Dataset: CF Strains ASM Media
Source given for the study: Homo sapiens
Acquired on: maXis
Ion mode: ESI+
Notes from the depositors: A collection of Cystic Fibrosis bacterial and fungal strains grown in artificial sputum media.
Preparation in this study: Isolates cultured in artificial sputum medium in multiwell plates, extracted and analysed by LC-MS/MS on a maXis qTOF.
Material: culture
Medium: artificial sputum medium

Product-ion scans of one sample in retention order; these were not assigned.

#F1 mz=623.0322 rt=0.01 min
Ion m/z | I(rel)
125.990 | 13
270.980 | 7
290.928 | 7
291.941 | 11
311.948 | 7
331.955 | 10
351.959 | 22
373.967 | 11
391.973 | 9
393.971 | 13
413.976 | 10
415.973 | 16
455.990 | 23
475.993 | 28
477.987 | 42
478.984 | 7
540.008 | 100
541.006 | 15
542.008 | 9
558.016 | 46
559.020 | 8
623.033 | 99

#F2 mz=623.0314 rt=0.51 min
Ion m/z | I(rel)
168.005 | 6
289.944 | 10
331.955 | 6
333.945 | 7
334.936 | 6
351.957 | 10
353.953 | 6
370.955 | 6
393.969 | 15
394.970 | 6
413.977 | 9
415.972 | 18
416.961 | 6
455.984 | 20
457.984 | 6
475.990 | 28
477.991 | 31
540.006 | 96
541.010 | 11
558.017 | 36
602.035 | 6
623.030 | 100

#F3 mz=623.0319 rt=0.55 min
Ion m/z | I(rel)
188.008 | 7
212.912 | 7
266.922 | 7
287.947 | 8
289.942 | 10
331.953 | 22
349.960 | 7
354.940 | 7
393.969 | 19
413.975 | 13
415.971 | 16
416.961 | 7
455.987 | 23
457.982 | 9
475.995 | 26
477.988 | 73
478.989 | 10
494.000 | 10
540.007 | 100
541.006 | 16
558.016 | 38
623.033 | 99

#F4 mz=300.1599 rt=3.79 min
Ion m/z | I(rel)
139.079 | 17
154.065 | 19
159.066 | 91
172.074 | 51
183.070 | 38
184.076 | 100
185.085 | 27
186.095 | 41
196.075 | 21
198.094 | 39
199.099 | 31
200.105 | 18
210.092 | 33
214.128 | 18
225.112 | 19
242.146 | 20
244.133 | 65
258.147 | 80
266.155 | 18
284.165 | 57
285.165 | 23
286.173 | 19

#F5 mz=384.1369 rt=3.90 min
Ion m/z | I(rel)
115.038 | 11
120.081 | 10
123.045 | 11
124.021 | 13
169.003 | 10
178.068 | 25
182.048 | 18
183.090 | 12
183.148 | 18
184.149 | 12
191.141 | 11
198.071 | 11
205.143 | 14
211.087 | 43
212.089 | 26
223.086 | 100
224.092 | 28
298.111 | 12
310.052 | 11
351.098 | 11
366.122 | 20
367.118 | 13

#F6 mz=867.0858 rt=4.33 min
Ion m/z | I(rel)
185.162 | 9
211.936 | 8
246.063 | 100
247.066 | 8
247.104 | 10
247.138 | 9
356.224 | 7
369.163 | 10
411.908 | 7
419.971 | 10
464.915 | 8
575.881 | 7
585.822 | 9
617.800 | 8
643.331 | 7
644.009 | 85
645.008 | 14
657.868 | 9
688.163 | 7
706.895 | 7
707.852 | 7
736.883 | 8

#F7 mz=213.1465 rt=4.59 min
Ion m/z | I(rel)
50.896 | 14
92.048 | 9
108.099 | 10
120.043 | 15
128.067 | 9
130.063 | 16
130.100 | 12
131.064 | 11
140.049 | 9
147.017 | 11
154.003 | 10
154.053 | 11
158.058 | 10
159.066 | 100
172.073 | 22
173.074 | 9
184.065 | 11
184.083 | 9
185.069 | 13
186.069 | 10
192.066 | 11
206.936 | 9

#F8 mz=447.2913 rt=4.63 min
Ion m/z | I(rel)
135.081 | 10
142.106 | 11
210.947 | 16
224.929 | 10
226.925 | 19
234.004 | 11
235.088 | 15
237.074 | 12
245.986 | 13
260.948 | 10
274.168 | 13
285.120 | 11
287.108 | 11
302.939 | 13
310.952 | 14
320.877 | 11
322.953 | 10
336.897 | 11
345.171 | 11
375.018 | 10
429.072 | 11
447.292 | 100

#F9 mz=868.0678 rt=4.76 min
Ion m/z | I(rel)
163.005 | 9
238.069 | 9
247.049 | 100
248.050 | 15
248.089 | 10
249.045 | 10
249.180 | 9
270.121 | 14
278.991 | 10
417.011 | 10
435.432 | 11
439.007 | 9
461.159 | 9
563.105 | 9
590.285 | 9
598.811 | 10
644.014 | 45
644.080 | 13
645.010 | 19
646.022 | 14
671.659 | 9
747.829 | 9

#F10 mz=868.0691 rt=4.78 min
Ion m/z | I(rel)
122.981 | 7
179.059 | 7
247.047 | 100
248.052 | 17
249.051 | 7
268.959 | 7
280.967 | 7
298.963 | 9
338.991 | 7
379.001 | 7
380.016 | 6
481.929 | 7
515.224 | 9
520.997 | 7
527.068 | 12
537.354 | 7
583.073 | 8
609.016 | 8
644.009 | 29
645.006 | 25
646.020 | 7
829.961 | 7

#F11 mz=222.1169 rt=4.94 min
Ion m/z | I(rel)
90.900 | 10
91.054 | 10
102.038 | 18
107.044 | 10
125.042 | 18
126.031 | 9
131.002 | 10
133.016 | 12
146.063 | 16
151.009 | 17
152.048 | 39
153.045 | 14
162.903 | 12
171.053 | 12
177.866 | 13
178.055 | 12
179.060 | 100
181.086 | 9
197.071 | 20
207.056 | 23

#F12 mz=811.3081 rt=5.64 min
Ion m/z | I(rel)
123.120 | 9
133.074 | 12
167.171 | 10
186.072 | 10
198.791 | 12
225.027 | 12
317.131 | 9
409.162 | 19
425.135 | 100
425.204 | 10
426.135 | 17
427.134 | 32
427.217 | 9
428.126 | 9
435.225 | 9
462.923 | 13
475.093 | 11
584.239 | 9
595.833 | 9
690.830 | 9
692.963 | 11
736.046 | 9

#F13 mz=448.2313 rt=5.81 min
Ion m/z | I(rel)
107.085 | 14
111.042 | 14
133.066 | 100
134.067 | 26
142.920 | 14
149.136 | 11
151.077 | 13
213.008 | 18
224.050 | 12
228.975 | 11
237.012 | 16
263.049 | 12
276.883 | 14
279.120 | 15
280.893 | 14
285.893 | 11
287.003 | 11
304.838 | 11
335.006 | 13
378.255 | 12
445.235 | 11
446.249 | 13

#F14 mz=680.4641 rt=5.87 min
Ion m/z | I(rel)
161.021 | 12
164.920 | 12
202.103 | 15
291.954 | 16
326.940 | 13
411.088 | 17
438.968 | 18
439.948 | 18
454.196 | 17
460.142 | 20
467.162 | 13
475.166 | 12
529.433 | 14
532.906 | 14
591.946 | 14
622.009 | 12
622.099 | 16
637.077 | 19
641.389 | 12
663.962 | 12
678.480 | 15
680.459 | 100

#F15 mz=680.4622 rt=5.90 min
Ion m/z | I(rel)
133.101 | 23
139.018 | 18
139.114 | 20
281.080 | 16
286.989 | 17
320.880 | 18
343.919 | 22
391.765 | 22
397.138 | 18
420.154 | 15
421.046 | 16
430.852 | 16
456.996 | 21
469.192 | 17
499.022 | 20
530.989 | 17
533.659 | 17
541.073 | 16
571.342 | 21
629.683 | 16
665.116 | 16
680.462 | 100

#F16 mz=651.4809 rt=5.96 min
Ion m/z | I(rel)
177.112 | 8
297.899 | 9
309.762 | 11
319.099 | 11
335.201 | 11
337.236 | 100
338.239 | 11
339.174 | 9
382.228 | 8
383.270 | 9
386.277 | 10
393.657 | 9
395.165 | 8
398.880 | 9
453.185 | 8
454.189 | 11
459.031 | 8
488.915 | 8
500.086 | 8
503.015 | 11
515.061 | 9
622.012 | 9

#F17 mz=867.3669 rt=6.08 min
Ion m/z | I(rel)
453.166 | 100
453.231 | 4
454.167 | 19
455.167 | 20
456.170 | 4

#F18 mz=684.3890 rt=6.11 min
Ion m/z | I(rel)
247.022 | 4
268.167 | 6
269.169 | 7
270.184 | 100
271.189 | 36
300.112 | 4
359.152 | 5
436.204 | 4
437.192 | 14
438.199 | 7

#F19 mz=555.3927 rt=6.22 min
Ion m/z | I(rel)
121.072 | 4
126.849 | 4
270.186 | 17
270.261 | 5
271.191 | 6
272.200 | 51
272.245 | 7
273.203 | 15
284.201 | 100
285.205 | 23
286.204 | 8
395.180 | 4
418.318 | 4
512.033 | 4

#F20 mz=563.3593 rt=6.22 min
Ion m/z | I(rel)
97.101 | 12
143.032 | 7
226.889 | 10
235.097 | 8
239.018 | 10
255.924 | 9
258.973 | 9
259.082 | 8
272.209 | 10
284.204 | 16
292.167 | 45
292.308 | 10
293.167 | 15
294.181 | 100
295.182 | 46
306.899 | 8
312.191 | 10
394.951 | 9
456.946 | 9
494.994 | 7
561.304 | 9
561.379 | 8

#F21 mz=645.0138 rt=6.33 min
Ion m/z | I(rel)
69.883 | 87
144.106 | 61
145.050 | 75
216.062 | 72
230.020 | 57
245.229 | 61
294.116 | 81
313.309 | 84
319.217 | 57
353.045 | 63
353.240 | 66
354.193 | 76
354.234 | 84
388.793 | 66
446.894 | 58
490.956 | 67
499.304 | 65
500.290 | 97
519.017 | 57
532.054 | 65
628.409 | 63
645.013 | 100

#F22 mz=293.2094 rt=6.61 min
Ion m/z | I(rel)
109.865 | 9
146.059 | 11
155.073 | 9
156.081 | 9
158.061 | 11
159.067 | 80
159.115 | 12
160.040 | 13
168.079 | 27
172.074 | 46
183.068 | 28
184.075 | 100
185.086 | 24
196.076 | 33
197.085 | 9
198.090 | 23
199.099 | 11
210.090 | 100
211.099 | 9
212.107 | 11
224.106 | 38
225.114 | 13

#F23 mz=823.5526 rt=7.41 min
Ion m/z | I(rel)
103.043 | 7
157.103 | 6
319.229 | 14
320.073 | 6
321.226 | 5
358.184 | 5
379.173 | 7
381.270 | 6
385.335 | 5
525.393 | 5
525.776 | 5
527.236 | 6
527.317 | 100
528.320 | 52
528.410 | 7
530.331 | 5
561.295 | 7
609.168 | 6
619.287 | 6
640.962 | 5
669.389 | 6
766.568 | 5

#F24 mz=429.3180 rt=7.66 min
Ion m/z | I(rel)
53.030 | 9
83.082 | 10
118.082 | 9
143.105 | 10
154.018 | 14
168.998 | 12
184.975 | 9
197.079 | 9
199.094 | 10
211.092 | 8
226.138 | 11
230.955 | 9
232.944 | 12
271.155 | 11
279.038 | 10
293.131 | 21
339.207 | 9
354.309 | 21
355.211 | 11
371.166 | 8
400.259 | 9
429.317 | 100

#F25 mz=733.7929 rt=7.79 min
Ion m/z | I(rel)
87.041 | 11
124.995 | 13
152.044 | 14
184.073 | 100
191.108 | 12
262.169 | 14
316.166 | 12
344.163 | 18
351.247 | 14
437.184 | 10
445.256 | 11
460.245 | 10
463.176 | 11
532.131 | 10
550.361 | 11
564.993 | 13
591.539 | 11
592.538 | 23
615.489 | 16
644.010 | 23
647.284 | 10
731.602 | 14

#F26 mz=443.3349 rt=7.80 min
Ion m/z | I(rel)
87.923 | 7
103.091 | 8
113.058 | 10
125.137 | 6
169.083 | 8
172.983 | 8
224.095 | 11
237.049 | 6
252.144 | 7
283.260 | 7
284.262 | 6
300.291 | 7
300.870 | 5
301.280 | 8
308.769 | 8
326.995 | 8
340.319 | 15
341.325 | 24
355.192 | 8
385.175 | 5
399.229 | 7
443.335 | 100

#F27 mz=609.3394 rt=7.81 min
Ion m/z | I(rel)
127.948 | 9
164.924 | 12
178.148 | 14
180.888 | 12
208.101 | 12
235.113 | 19
258.820 | 11
271.122 | 11
281.127 | 13
285.040 | 12
303.136 | 11
307.161 | 12
321.247 | 15
345.126 | 15
349.123 | 15
349.152 | 14
354.207 | 13
464.725 | 13
473.176 | 11
523.154 | 11
607.839 | 14
609.337 | 100

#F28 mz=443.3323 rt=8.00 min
Ion m/z | I(rel)
115.011 | 11
149.138 | 15
200.963 | 11
203.065 | 11
212.199 | 15
221.064 | 11
224.119 | 6
227.075 | 11
267.907 | 5
283.257 | 5
285.762 | 8
327.167 | 12
341.239 | 9
342.348 | 11
353.127 | 10
353.232 | 7
385.171 | 7
399.228 | 9
441.223 | 8
443.334 | 100

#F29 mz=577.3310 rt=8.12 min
Ion m/z | I(rel)
95.085 | 11
99.080 | 10
117.096 | 12
175.136 | 12
197.076 | 14
233.115 | 14
234.108 | 11
235.119 | 10
242.287 | 14
244.996 | 11
254.185 | 11
261.163 | 11
312.279 | 10
324.691 | 13
348.904 | 10
368.937 | 10
379.170 | 100
380.169 | 19
381.177 | 11
402.106 | 14
407.201 | 56
408.211 | 12

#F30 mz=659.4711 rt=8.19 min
Ion m/z | I(rel)
117.097 | 9
120.080 | 7
134.046 | 6
150.150 | 7
157.086 | 8
247.117 | 8
292.805 | 7
306.764 | 6
362.809 | 7
408.238 | 7
445.269 | 6
459.296 | 7
520.254 | 6
539.924 | 8
552.319 | 8
578.350 | 8
583.016 | 6
585.298 | 8
591.079 | 7
656.452 | 7
657.372 | 7
659.471 | 100

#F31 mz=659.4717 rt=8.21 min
Ion m/z | I(rel)
111.115 | 11
135.141 | 10
145.045 | 9
165.126 | 9
188.092 | 10
196.054 | 10
221.168 | 12
277.152 | 13
305.971 | 9
308.200 | 10
319.213 | 9
334.162 | 12
371.159 | 11
493.979 | 9
495.287 | 9
497.324 | 11
546.381 | 11
548.404 | 11
549.201 | 10
603.334 | 14
657.266 | 11
659.468 | 100

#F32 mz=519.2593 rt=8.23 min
Ion m/z | I(rel)
107.961 | 12
175.039 | 15
175.091 | 16
211.051 | 14
215.137 | 12
216.053 | 13
217.086 | 12
251.048 | 15
251.085 | 12
270.850 | 12
307.108 | 12
320.140 | 14
395.279 | 12
405.293 | 13
419.238 | 17
449.376 | 15
461.282 | 15
475.007 | 13
481.292 | 12
489.279 | 12
517.269 | 13
519.261 | 100

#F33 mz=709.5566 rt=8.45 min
Ion m/z | I(rel)
185.078 | 7
186.079 | 6
233.154 | 6
280.148 | 7
298.217 | 8
303.157 | 7
318.184 | 7
323.246 | 7
323.367 | 7
353.267 | 100
354.269 | 18
356.231 | 7
375.195 | 6
379.281 | 72
379.338 | 7
380.287 | 19
381.187 | 7
468.199 | 7
493.413 | 6
519.252 | 6
551.365 | 6
603.529 | 6

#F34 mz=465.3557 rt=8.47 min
Ion m/z | I(rel)
72.954 | 11
96.107 | 14
102.088 | 11
117.056 | 16
123.113 | 11
124.886 | 10
128.106 | 10
140.065 | 13
183.074 | 10
184.951 | 11
212.237 | 10
227.080 | 18
228.081 | 14
229.089 | 11
311.291 | 30
312.295 | 16
332.217 | 11
353.226 | 20
358.222 | 11
368.357 | 44
394.374 | 11
465.354 | 100

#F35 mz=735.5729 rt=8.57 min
Ion m/z | I(rel)
125.002 | 6
140.055 | 5
184.073 | 100
185.076 | 21
185.170 | 7
283.254 | 5
322.321 | 7
339.243 | 5
340.306 | 6
344.165 | 5
360.159 | 5
377.093 | 5
377.308 | 5
378.296 | 5
379.280 | 98
380.285 | 20
381.292 | 8
409.293 | 5
443.245 | 5
501.375 | 5
679.404 | 7
735.568 | 11

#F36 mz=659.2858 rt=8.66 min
Ion m/z | I(rel)
82.074 | 12
84.076 | 10
113.096 | 10
127.039 | 15
130.098 | 12
136.057 | 10
212.066 | 10
213.112 | 10
218.115 | 9
264.275 | 11
267.260 | 10
313.158 | 10
340.911 | 10
354.975 | 10
429.269 | 10
505.286 | 11
511.395 | 12
533.600 | 11
551.328 | 10
582.255 | 10
620.608 | 10
659.287 | 100

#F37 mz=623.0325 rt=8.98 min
Ion m/z | I(rel)
123.995 | 6
125.993 | 10
264.272 | 8
274.930 | 10
291.944 | 6
331.948 | 8
351.955 | 7
373.974 | 6
393.970 | 23
413.977 | 9
414.954 | 6
415.973 | 10
455.988 | 16
475.987 | 10
477.989 | 30
478.983 | 8
540.006 | 60
540.081 | 6
541.009 | 11
558.019 | 31
621.000 | 6
623.032 | 100

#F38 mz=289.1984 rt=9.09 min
Ion m/z | I(rel)
88.981 | 13
107.907 | 9
118.067 | 10
123.087 | 12
124.083 | 15
130.064 | 11
146.060 | 24
147.068 | 29
158.096 | 9
175.063 | 100
176.065 | 30
176.097 | 10
177.073 | 15
183.063 | 11
186.054 | 18
188.072 | 44
188.100 | 13
189.079 | 9
190.082 | 18
214.074 | 9
216.103 | 9
289.195 | 37

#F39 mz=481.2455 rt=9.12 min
Ion m/z | I(rel)
119.086 | 12
141.065 | 14
176.068 | 11
199.054 | 17
237.135 | 10
270.206 | 10
275.078 | 19
288.156 | 11
291.106 | 13
309.331 | 12
377.261 | 11
420.378 | 11
423.334 | 14
425.183 | 22
441.296 | 11
442.311 | 10
449.308 | 14
461.222 | 13
463.702 | 16
479.222 | 16
479.318 | 10
481.246 | 100

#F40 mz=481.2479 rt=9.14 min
Ion m/z | I(rel)
141.048 | 7
152.071 | 8
169.065 | 8
184.889 | 6
193.153 | 7
213.121 | 7
223.141 | 10
228.232 | 7
235.050 | 7
243.238 | 6
255.231 | 7
266.159 | 7
268.164 | 7
275.078 | 11
296.082 | 9
353.220 | 7
397.299 | 7
441.294 | 9
459.316 | 7
478.331 | 7
479.314 | 8
481.248 | 100

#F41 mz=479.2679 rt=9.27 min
Ion m/z | I(rel)
123.113 | 10
151.148 | 10
151.997 | 9
153.107 | 20
175.152 | 15
193.081 | 11
205.195 | 13
211.097 | 8
211.814 | 11
229.107 | 8
241.044 | 8
270.968 | 12
363.247 | 9
387.316 | 9
399.161 | 8
402.233 | 13
406.210 | 7
458.259 | 14
464.250 | 10
477.279 | 10
477.345 | 20
479.271 | 100

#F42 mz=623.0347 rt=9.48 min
Ion m/z | I(rel)
77.991 | 8
219.173 | 11
245.937 | 9
264.268 | 24
269.938 | 11
274.932 | 11
282.281 | 11
283.285 | 9
285.952 | 11
331.955 | 8
371.970 | 8
393.972 | 14
413.978 | 12
416.950 | 13
455.986 | 16
475.997 | 19
477.992 | 27
540.006 | 72
541.007 | 11
558.020 | 21
621.316 | 8
623.033 | 100

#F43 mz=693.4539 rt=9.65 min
Ion m/z | I(rel)
79.058 | 10
184.080 | 9
211.095 | 13
228.134 | 8
249.126 | 11
347.179 | 8
368.326 | 8
390.983 | 8
437.215 | 8
484.577 | 9
489.288 | 8
505.343 | 29
506.353 | 10
507.339 | 11
526.246 | 12
547.388 | 9
553.504 | 11
674.976 | 9
689.641 | 10
690.417 | 9
691.508 | 27
693.455 | 100

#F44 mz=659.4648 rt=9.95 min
Ion m/z | I(rel)
89.058 | 20
157.118 | 19
183.066 | 16
206.139 | 18
233.172 | 16
235.160 | 21
252.157 | 18
260.081 | 21
354.267 | 17
425.308 | 16
433.952 | 19
470.322 | 19
484.923 | 17
499.001 | 16
551.325 | 18
582.664 | 17
599.441 | 17
607.383 | 19
638.514 | 17
656.520 | 26
657.571 | 25
659.458 | 100

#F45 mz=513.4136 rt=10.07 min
Ion m/z | I(rel)
143.017 | 7
237.028 | 5
240.240 | 5
247.153 | 5
255.152 | 5
256.260 | 9
257.265 | 6
274.269 | 6
293.812 | 6
311.135 | 5
311.289 | 5
323.296 | 5
345.164 | 5
363.827 | 5
379.810 | 6
387.207 | 8
401.216 | 7
426.814 | 6
439.390 | 6
459.286 | 9
510.380 | 7
513.412 | 100

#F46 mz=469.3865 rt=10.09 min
Ion m/z | I(rel)
139.072 | 3
204.135 | 3
221.221 | 2
227.099 | 2
239.141 | 3
261.214 | 2
286.202 | 2
299.142 | 3
323.807 | 2
334.802 | 2
341.220 | 2
354.357 | 2
360.170 | 2
377.370 | 3
381.307 | 2
387.203 | 2
410.911 | 3
425.329 | 2
429.319 | 2
438.982 | 2
467.290 | 2
469.385 | 100

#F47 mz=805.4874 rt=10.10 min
Ion m/z | I(rel)
81.072 | 13
99.090 | 13
117.089 | 12
131.030 | 19
163.114 | 16
173.111 | 12
184.073 | 29
233.174 | 23
267.124 | 11
291.213 | 14
369.090 | 12
415.173 | 100
416.180 | 35
471.238 | 71
484.297 | 12
527.300 | 28
528.301 | 28
563.222 | 19
564.231 | 14
581.239 | 21
619.574 | 12
675.349 | 12

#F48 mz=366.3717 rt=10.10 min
Ion m/z | I(rel)
88.111 | 70
114.092 | 100
116.038 | 52
121.097 | 58
124.110 | 72
142.129 | 75
169.076 | 59
170.150 | 65
183.184 | 56
184.173 | 72
185.982 | 58
186.180 | 79
197.057 | 59
223.168 | 86
225.747 | 70
236.068 | 70
264.282 | 70
282.271 | 97
285.302 | 94
324.319 | 62
347.298 | 77
366.374 | 61

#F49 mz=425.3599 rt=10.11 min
Ion m/z | I(rel)
106.086 | 10
111.077 | 6
155.074 | 7
186.943 | 6
189.159 | 8
196.218 | 8
233.160 | 6
235.238 | 10
239.101 | 6
247.251 | 7
300.140 | 7
303.223 | 7
353.213 | 7
365.133 | 7
369.285 | 7
379.152 | 5
381.319 | 6
383.196 | 10
410.384 | 6
423.200 | 6
423.404 | 8
425.362 | 100

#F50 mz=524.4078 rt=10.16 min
Ion m/z | I(rel)
164.909 | 10
185.080 | 11
192.027 | 10
208.136 | 11
240.144 | 16
242.030 | 14
242.155 | 100
250.143 | 17
251.148 | 18
256.261 | 17
260.163 | 10
260.210 | 11
261.163 | 10
268.169 | 22
268.213 | 10
269.213 | 11
270.187 | 25
271.186 | 12
333.196 | 10
481.706 | 10
522.601 | 30
524.406 | 19

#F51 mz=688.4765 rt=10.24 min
Ion m/z | I(rel)
111.079 | 12
117.088 | 12
175.131 | 21
201.124 | 11
205.090 | 11
216.097 | 11
251.088 | 16
305.171 | 11
313.281 | 11
354.922 | 11
358.978 | 12
392.769 | 11
516.334 | 18
549.485 | 13
550.490 | 14
592.402 | 11
607.393 | 12
628.458 | 20
685.455 | 23
686.188 | 13
686.456 | 58
688.476 | 100

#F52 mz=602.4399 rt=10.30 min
Ion m/z | I(rel)
98.072 | 9
111.006 | 10
113.130 | 9
117.096 | 8
153.181 | 9
177.091 | 9
193.139 | 9
207.093 | 9
224.989 | 13
225.076 | 25
264.272 | 11
296.117 | 8
349.168 | 8
376.228 | 9
486.299 | 9
488.294 | 14
489.333 | 12
490.310 | 34
491.315 | 12
532.283 | 10
600.422 | 33
602.435 | 100

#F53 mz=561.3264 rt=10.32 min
Ion m/z | I(rel)
80.948 | 13
91.054 | 13
166.086 | 14
177.094 | 14
198.903 | 16
281.298 | 16
282.278 | 100
299.306 | 17
309.328 | 30
310.313 | 57
311.316 | 13
327.333 | 41
328.327 | 13
363.176 | 21
393.223 | 13
475.330 | 14
516.336 | 19
558.417 | 14
559.286 | 16
559.387 | 47
559.514 | 46
561.323 | 44

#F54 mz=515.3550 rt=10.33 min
Ion m/z | I(rel)
89.060 | 11
113.907 | 10
115.038 | 10
141.159 | 10
176.074 | 10
182.188 | 10
200.124 | 11
209.081 | 11
225.230 | 11
251.045 | 47
252.051 | 17
256.263 | 21
270.187 | 10
307.109 | 73
347.143 | 11
363.171 | 100
364.183 | 14
382.807 | 12
400.880 | 11
401.218 | 10
419.238 | 14
515.357 | 54

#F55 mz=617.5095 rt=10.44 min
Ion m/z | I(rel)
80.950 | 40
167.999 | 41
184.889 | 38
250.915 | 39
264.270 | 81
270.982 | 43
274.932 | 48
289.952 | 39
314.277 | 40
332.997 | 38
334.904 | 37
351.957 | 38
411.286 | 47
415.972 | 36
476.008 | 58
477.990 | 100
540.006 | 88
594.615 | 38
612.400 | 38
614.577 | 52
615.582 | 80
617.514 | 67

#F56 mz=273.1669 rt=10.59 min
Ion m/z | I(rel)
119.060 | 9
129.077 | 9
130.091 | 10
132.045 | 10
146.061 | 37
147.066 | 15
147.097 | 8
150.065 | 11
159.068 | 13
168.071 | 12
172.076 | 20
174.058 | 9
175.062 | 100
176.068 | 18
184.114 | 9
186.054 | 22
187.063 | 9
188.069 | 30
189.078 | 12
196.117 | 10
202.082 | 8
257.134 | 8

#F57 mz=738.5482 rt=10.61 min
Ion m/z | I(rel)
61.954 | 7
119.082 | 8
140.954 | 8
184.072 | 37
185.116 | 7
203.048 | 9
237.147 | 7
260.168 | 6
283.257 | 8
290.981 | 7
314.267 | 8
369.353 | 11
407.234 | 7
429.277 | 8
484.328 | 14
602.533 | 6
617.505 | 9
677.288 | 7
680.466 | 7
735.453 | 23
736.449 | 16
738.547 | 100

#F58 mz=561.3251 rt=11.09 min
Ion m/z | I(rel)
97.102 | 15
180.867 | 11
227.204 | 13
264.266 | 13
281.307 | 14
282.272 | 20
283.281 | 12
295.157 | 12
296.206 | 24
309.331 | 11
310.311 | 15
329.160 | 13
379.168 | 12
389.111 | 12
460.558 | 15
515.327 | 15
525.436 | 17
557.478 | 13
558.399 | 12
559.386 | 40
559.522 | 43
561.323 | 100

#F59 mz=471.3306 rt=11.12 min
Ion m/z | I(rel)
120.990 | 10
138.906 | 11
174.144 | 11
183.077 | 12
216.212 | 13
223.097 | 10
286.987 | 7
287.169 | 13
298.844 | 7
319.804 | 7
371.252 | 9
377.846 | 9
391.263 | 9
407.370 | 9
425.281 | 8
427.296 | 10
427.946 | 11
469.302 | 8
469.332 | 9
469.376 | 10
469.431 | 11
471.332 | 100

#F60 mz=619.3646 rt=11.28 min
Ion m/z | I(rel)
105.987 | 20
120.075 | 18
204.976 | 17
262.253 | 18
263.258 | 16
264.264 | 28
333.952 | 17
349.950 | 18
378.946 | 17
393.962 | 18
457.978 | 20
475.991 | 17
476.063 | 20
477.989 | 46
505.557 | 18
516.675 | 19
540.003 | 93
558.019 | 29
573.356 | 29
602.024 | 20
617.402 | 18
619.361 | 100
